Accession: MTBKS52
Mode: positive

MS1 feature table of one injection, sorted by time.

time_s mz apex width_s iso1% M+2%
798 100.013 1.8e1 4 - -
798 540.567 6.1e0 6 - -
799 141.003 3.6e1 6 - -
799 341.263 1.6e1 6 - -
800 139.996 8.6e1 3 - -
800 182.973 7.9e1 7 - -
800 417.245 6.6e1 2 - -
800 112.521 3.4e1 8 - -
801 565.205 2.9e1 5 - -
801 569.197 7.1e0 3 - -
801 263.244 4.1e1 4 - -
801 140.952 1.4e1 4 - -
801 529.193 1.0e1 3 - -
801 130.963 9.3e0 4 - -
802 223.994 5.4e1 4 - -
802 196.003 1.8e1 6 - -
802 102.083 3.3e0 3 - -
803 243.884 2.8e1 9 - -
803 111.522 5.6e1 33 - -
804 478.442 6.1e0 5 - -
804 457.233 8.9e1 4 - -
804 491.191 6.4e1 5 - -
804 115.968 3.4e1 12 - -
804 101.006 1.4e1 2 - -
804 468.381 5.1e0 3 - -
805 143.967 6.7e1 13 - -
805 335.258 2.3e1 10 - -
805 444.353 1.5e1 4 - -
805 869.471 1.5e1 3 - -
805 126.969 1.3e1 4 - -
805 117.959 1.2e1 4 - -
805 112.965 9.6e0 4 - -
805 527.407 8.6e0 4 - -
806 417.250 1.1e2 3 24 -
806 113.968 3.7e1 8 - -
806 530.150 1.5e1 4 - -
806 102.038 8.1e0 3 - -
806 111.978 8.1e0 3 - -
807 464.209 9.1e0 2 - -
807 304.999 5.1e0 4 - -
807 112.518 3.6e1 4 - -
807 341.281 1.5e1 5 - -
808 141.001 5.0e1 10 - -
808 113.018 3.6e1 8 - -
808 593.091 1.4e1 5 - -
808 488.147 2.0e1 5 - -
809 457.237 1.1e2 4 33 -
809 100.013 2.3e1 11 - -
809 125.973 2.1e1 8 - -
809 153.967 1.7e1 4 - -
809 355.268 6.1e0 4 - -
809 338.283 1.1e2 9 - -
809 531.270 8.7e1 9 - -
809 510.494 1.3e1 4 - -
809 156.980 8.6e0 5 - -
810 492.181 2.1e1 4 - -
810 570.439 1.0e1 3 - -
810 124.968 9.1e0 10 - -
810 128.962 1.6e1 6 - -
810 614.521 8.1e0 3 - -
811 154.976 4.6e1 5 - -
811 263.245 5.9e1 7 - -
811 138.961 1.0e1 4 - -
811 160.986 8.1e0 5 - -
811 109.522 5.1e0 6 - -
812 128.950 1.3e1 4 - -
812 163.990 1.1e1 4 - -
812 568.586 1.0e1 3 - -
813 112.521 3.6e1 5 - -
813 101.072 2.1e1 9 - -
813 139.992 1.1e2 49 - -
813 182.966 7.4e1 4 - -
813 114.079 1.1e1 4 - -
813 927.517 5.1e0 4 - -
814 443.342 4.7e1 5 - -
814 110.019 3.1e1 5 - -
814 142.988 2.5e1 5 - -
814 619.566 6.1e0 4 - -
814 101.512 1.3e1 8 - -
815 100.509 7.3e1 48 - -
815 529.373 2.1e1 4 - -
815 591.101 2.1e1 4 - -
815 256.910 1.3e1 4 - -
815 563.224 9.1e0 4 - -
816 489.166 2.6e1 6 - -
816 578.611 1.2e1 4 - -
816 186.981 4.5e1 5 - -
816 112.517 3.4e1 7 - -
816 673.448 1.5e1 5 - -
817 140.951 1.6e1 4 - -
817 636.652 1.1e1 4 - -
817 570.492 8.1e0 3 - -
818 571.200 2.4e1 4 - -
818 115.966 3.3e1 7 - -
818 538.513 1.2e1 5 - -
818 125.965 1.1e1 3 - -
818 426.417 9.1e0 5 - -
818 602.572 7.5e0 4 - -
818 149.958 6.8e0 5 - -
819 158.967 2.6e1 6 - -
819 101.068 2.1e1 2 - -
819 101.009 1.5e1 4 - -
819 130.968 1.0e1 4 - -
819 108.025 8.1e0 3 - -
819 614.474 7.3e0 3 - -
820 110.017 2.5e1 3 - -
820 117.964 1.9e1 3 - -
820 464.458 1.2e1 4 - -
820 417.249 9.8e1 9 - -
820 113.015 3.2e1 5 - -
820 377.323 2.6e1 5 - -
820 101.512 1.0e1 4 - -
821 336.329 7.2e1 8 - -
821 115.968 3.7e1 17 - -
822 128.954 1.6e1 5 - -
823 457.237 8.1e1 8 - -
823 179.998 1.2e1 7 - -
823 319.302 1.8e1 3 - -
824 284.911 1.8e1 7 - -
824 102.089 8.1e0 6 - -
824 606.409 5.1e0 4 - -
825 137.966 2.3e1 5 - -
826 184.993 8.3e1 18 - -
826 112.520 3.9e1 14 - -
826 110.020 2.9e1 5 - -
826 125.980 1.5e1 4 - -
827 138.990 1.3e1 5 - -
827 163.996 7.1e0 5 - -
828 111.522 6.5e1 41 - -
828 429.322 4.1e1 7 - -
828 125.974 2.5e1 4 - -
828 101.073 2.4e1 10 - -
828 418.243 1.9e1 7 - -
829 179.000 1.7e1 5 - -
829 457.247 6.4e1 7 - -
829 113.018 4.0e1 6 - -
829 290.634 1.6e1 5 - -
830 578.192 3.6e1 6 - -
830 241.894 2.3e1 4 - -
830 492.153 8.4e0 4 - -
830 146.987 6.1e0 5 - -
830 524.371 9.9e1 7 - -
830 195.996 1.9e1 5 - -
830 527.246 1.8e1 4 - -
831 417.240 5.2e1 6 - -
831 263.243 2.5e1 3 - -
831 335.268 1.3e1 5 - -
831 142.992 2.6e1 7 - -
832 702.559 1.6e1 6 - -
832 751.556 1.3e1 5 - -
832 113.017 3.8e1 18 - -
832 300.975 1.5e1 4 - -
832 108.958 9.1e0 5 - -
833 429.316 3.6e1 4 - -
833 450.411 2.0e1 4 - -
834 385.309 3.5e1 4 - -
834 100.012 2.3e1 9 - -
834 1021.484 1.6e1 4 - -
834 128.956 1.3e1 5 - -
834 443.356 2.6e1 3 - -
834 531.264 1.8e1 5 - -
834 639.146 1.6e1 5 - -
834 687.140 8.1e0 5 - -
835 965.536 3.2e1 5 - -
835 156.984 1.3e1 5 - -
836 270.103 4.5e1 9 - -
836 291.615 3.1e1 6 - -
836 634.607 1.2e1 3 - -
836 110.021 3.0e1 4 - -
836 153.968 1.5e1 6 - -
837 143.966 6.7e1 15 - -
837 243.894 3.4e1 5 - -
837 112.518 3.3e1 6 - -
837 527.238 2.3e1 6 - -
837 438.409 1.9e1 5 - -
838 490.449 1.5e1 3 - -
839 182.966 8.5e1 7 - -
839 110.015 2.6e1 3 - -
839 574.519 1.4e1 4 - -
840 337.281 1.1e2 10 - -
840 466.447 2.6e1 4 - -
840 609.177 1.0e1 4 - -
840 223.997 5.9e1 5 - -
840 537.202 4.4e1 8 - -
840 183.970 1.4e1 5 - -
841 578.201 6.9e1 13 - -
841 223.991 6.6e1 5 26 -
841 302.983 5.9e1 5 - -
841 560.478 1.3e1 3 - -
842 506.261 7.8e1 6 - -
842 541.194 7.6e1 14 - -
842 141.958 3.2e1 4 - -
842 552.571 2.0e1 5 - -
842 496.445 1.5e1 5 - -
842 539.551 5.1e0 3 - -
842 483.270 8.3e1 5 - -
842 137.970 2.5e1 3 - -
842 1021.476 2.0e1 4 - -
842 524.537 1.8e1 5 - -
842 195.994 1.4e1 7 - -
842 639.109 1.4e1 5 - -
842 579.553 1.3e1 4 - -
843 600.407 1.8e1 5 - -
843 110.019 2.6e1 16 - -
844 143.966 6.0e1 14 - -
844 607.184 1.7e1 4 - -
844 101.017 1.1e1 5 - -
845 184.994 6.6e1 4 - -
845 145.952 2.8e1 4 - -
845 435.273 2.4e1 4 - -
845 620.610 1.6e1 3 - -
845 528.213 1.0e1 3 - -
845 101.071 3.1e1 8 - -
845 113.964 2.3e1 5 - -
846 352.331 1.0e2 11 - -
846 182.972 8.9e1 7 - -
846 140.998 5.0e1 6 - -
846 494.470 1.8e1 4 - -
846 618.596 1.9e1 4 - -
846 149.026 8.8e0 5 - -
847 374.309 1.2e2 8 - -
847 509.490 1.2e1 6 - -
847 965.556 4.4e1 7 - -
847 604.575 1.7e1 5 - -
848 580.222 2.6e1 4 - -
848 509.282 2.3e1 8 - -
848 179.002 1.7e1 6 - -
848 483.280 7.8e1 7 - -
848 457.231 5.4e1 8 - -
849 337.277 9.2e1 16 - -
849 374.167 2.1e1 4 - -
849 440.446 1.8e1 5 - -
849 117.971 1.6e1 4 - -
849 123.117 1.2e1 4 - -
849 506.261 9.8e1 6 - -
849 374.302 9.6e1 3 - -
849 100.015 2.4e1 5 - -
849 144.986 1.7e1 5 - -
849 196.003 1.3e1 6 - -
850 271.092 4.3e1 4 - -
850 281.235 1.9e1 3 - -
850 450.410 1.6e1 5 - -
850 579.195 3.0e1 3 - -
850 636.650 2.0e1 6 - -
851 608.623 2.4e1 6 - -
851 454.434 2.0e1 4 - -
851 138.980 1.7e1 5 - -
851 384.686 1.9e1 2 - -
851 530.474 1.5e1 5 - -
852 488.362 1.9e1 4 - -
852 521.223 1.5e1 4 - -
852 694.421 8.7e0 4 - -
853 290.615 4.1e1 4 - -
853 813.391 2.6e1 7 - -
853 137.966 2.2e1 5 - -
853 518.492 1.3e1 3 - -
853 600.159 1.2e1 3 - -
853 728.494 8.3e1 4 - -
853 497.313 5.7e1 6 - -
853 540.196 4.2e1 4 - -
854 101.008 1.2e1 5 - -
854 384.200 6.4e1 5 - -
854 806.395 3.7e1 5 - -
854 154.973 2.0e1 6 - -
855 729.517 4.4e1 6 - -
855 100.013 2.1e1 7 - -
855 117.961 1.1e1 3 - -
855 112.522 3.4e1 8 - -
855 527.231 3.2e1 4 - -
855 610.616 1.7e1 7 - -
855 556.568 8.1e0 3 - -
856 599.418 1.2e2 6 - -
856 602.557 1.8e1 11 - -
856 729.503 4.3e1 5 - -
856 619.431 1.9e1 7 - -
856 507.464 1.5e1 4 - -
857 573.377 3.3e1 7 - -
857 564.559 2.6e1 6 - -
857 600.421 1.1e2 5 - -
857 646.630 1.9e1 4 - -
857 291.613 1.7e1 5 - -
858 617.432 1.1e2 4 - -
858 616.417 7.5e1 7 - -
858 615.417 6.1e1 7 - -
858 417.247 4.6e1 3 - -
858 115.968 2.7e1 10 - -
858 145.950 2.1e1 5 - -
858 579.202 2.2e1 4 - -
858 291.625 1.5e1 6 - -
859 141.001 4.5e1 8 - -
859 466.438 3.5e1 6 - -
859 552.570 2.9e1 4 - -
859 470.475 1.8e1 5 - -
859 635.411 1.4e1 6 - -
859 182.970 9.1e1 13 - -
859 223.994 7.1e1 4 - -
859 143.967 6.2e1 4 - -
859 487.362 4.6e1 7 - -
859 467.298 9.1e0 4 - -
860 399.304 5.1e1 6 - -
860 566.568 3.1e1 7 - -
860 457.218 2.5e1 4 - -
860 450.407 1.6e1 2 - -
860 113.966 1.5e1 7 - -
861 633.419 8.4e1 4 - -
861 466.259 5.1e1 4 - -
861 576.550 2.7e1 4 - -
861 142.992 2.4e1 6 - -
861 596.584 2.1e1 3 - -
862 448.264 4.4e1 3 - -
862 527.258 4.1e1 3 - -
862 113.017 4.1e1 4 - -
862 492.456 3.2e1 4 - -
862 139.992 9.7e1 12 - -
862 290.610 4.6e1 5 - -
862 115.971 3.6e1 7 - -
863 578.197 6.3e1 11 - -
863 676.677 1.7e1 3 - -
863 117.956 1.3e1 3 - -
863 111.524 7.0e1 9 - -
863 137.966 1.7e1 3 - -
863 444.334 1.5e1 5 - -
864 154.978 2.4e1 4 - -
864 636.639 1.8e1 4 - -
864 595.598 1.2e1 4 - -
864 182.967 8.9e1 19 - -
864 223.997 7.4e1 8 - -
864 457.241 3.1e1 4 - -
864 518.471 3.1e1 4 - -
864 639.129 2.8e1 10 - -
865 399.313 5.2e1 5 - -
865 594.605 3.3e1 9 - -
865 539.559 1.0e1 5 - -
865 223.990 6.1e1 9 - -
865 610.616 2.3e1 4 - -
866 511.487 1.4e1 5 - -
866 483.277 8.2e1 14 - -
866 541.190 7.5e1 8 - -
866 520.473 3.0e1 5 - -
866 484.271 2.2e1 6 - -
866 101.016 1.4e1 3 - -
867 418.251 1.4e1 4 - -
867 634.639 2.3e1 11 - -
867 546.491 1.9e1 5 - -
868 112.518 3.9e1 16 - -
868 505.455 1.4e1 4 - -
868 143.965 7.2e1 9 - -
868 482.470 4.6e1 5 - -
868 596.604 2.9e1 4 - -
869 101.508 1.2e1 9 - -
869 101.071 3.4e1 20 - -
869 113.018 3.1e1 4 - -
869 490.442 2.5e1 8 - -
869 519.484 1.9e1 6 - -
869 567.551 1.4e1 3 - -
870 468.451 3.6e1 10 - -
870 562.545 3.2e1 3 - -
870 632.603 2.9e1 9 - -
870 284.919 2.4e1 4 - -
870 965.553 3.2e1 5 - -
870 241.892 2.1e1 8 - -
870 560.511 1.8e1 3 - -
870 291.892 1.2e1 4 - -
871 552.553 3.7e1 4 - -
871 604.596 3.2e1 3 - -
871 165.996 2.1e1 5 - -
871 335.276 1.1e1 4 - -
871 574.539 2.4e1 8 - -
871 523.491 1.8e1 4 - -
871 647.641 1.1e1 5 - -
872 520.482 4.3e1 4 - -
872 480.457 3.7e1 4 - -
872 454.453 2.5e1 6 - -
872 313.271 2.4e1 5 - -
872 636.649 2.1e1 6 - -
872 243.888 4.3e1 3 - -
872 532.485 3.4e1 6 - -
872 558.519 2.0e1 5 - -
873 143.968 6.7e1 5 - -
873 138.963 1.4e1 7 - -
873 566.555 3.7e1 3 - -
873 156.988 1.3e1 3 - -
874 648.643 3.2e1 5 - -
874 115.967 2.9e1 9 - -
874 527.232 2.9e1 5 - -
874 638.670 2.1e1 5 - -
874 458.475 1.1e1 6 - -
875 480.466 4.2e1 7 - -
875 302.979 4.2e1 5 - -
875 100.013 2.2e1 14 - -
875 536.514 4.5e1 7 - -
875 603.592 1.5e1 6 - -
876 113.015 3.6e1 4 - -
876 352.324 1.6e1 4 - -
876 101.506 1.2e1 5 - -
876 658.613 1.9e1 4 - -
876 544.463 1.7e1 7 - -
876 464.432 1.7e1 3 - -
877 223.998 6.9e1 5 - -
877 141.983 6.3e1 8 - -
